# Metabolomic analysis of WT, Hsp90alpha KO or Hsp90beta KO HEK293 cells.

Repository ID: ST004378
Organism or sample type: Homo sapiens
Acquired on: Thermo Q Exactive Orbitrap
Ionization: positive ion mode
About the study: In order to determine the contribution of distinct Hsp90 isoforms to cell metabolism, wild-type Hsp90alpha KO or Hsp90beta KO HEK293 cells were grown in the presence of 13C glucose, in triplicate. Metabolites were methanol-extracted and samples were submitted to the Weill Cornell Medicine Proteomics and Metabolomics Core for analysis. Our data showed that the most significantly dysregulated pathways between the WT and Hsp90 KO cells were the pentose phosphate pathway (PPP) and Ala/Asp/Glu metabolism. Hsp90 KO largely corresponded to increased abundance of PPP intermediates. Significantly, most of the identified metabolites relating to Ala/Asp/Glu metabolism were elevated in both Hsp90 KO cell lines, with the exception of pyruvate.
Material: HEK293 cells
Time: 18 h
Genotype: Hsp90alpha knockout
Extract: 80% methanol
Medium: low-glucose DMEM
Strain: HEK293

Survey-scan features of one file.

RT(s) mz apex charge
737 102.128 4.5e6 -
741 134.045 7.8e5 -
742 191.066 1.2e6 1
743 102.128 4.8e6 -
743 196.961 5.6e5 -
745 140.011 4.6e5 -
746 192.032 2.6e6 1
747 195.042 1.8e6 1
747 416.860 1.0e6 1
747 433.887 5.4e5 -
749 324.059 8.7e5 1
751 136.062 1.1e6 -
758 291.129 7.8e5 1
759 438.842 4.7e5 -
762 410.122 6.3e5 1
766 243.074 1.0e6 1
767 102.128 4.9e6 -
771 118.086 6.3e5 -
777 316.133 8.2e6 1
777 186.016 5.9e6 1
777 310.113 5.8e6 1
777 189.026 1.0e6 -
777 298.123 4.9e5 1
777 315.130 4.5e5 -
778 207.998 1.1e6 1
781 302.117 5.0e5 1
787 529.986 5.1e5 1
790 102.128 4.7e6 -
793 508.003 2.0e7 1
793 513.019 3.5e6 1
793 181.028 2.0e6 1
793 511.013 2.0e6 1
793 525.029 1.2e6 1
793 222.055 1.2e6 1
793 570.998 9.6e5 1
793 81.045 6.4e5 -
793 584.088 4.4e5 1
794 136.062 1.9e6 1
794 590.108 6.6e5 1
805 422.035 2.5e6 1
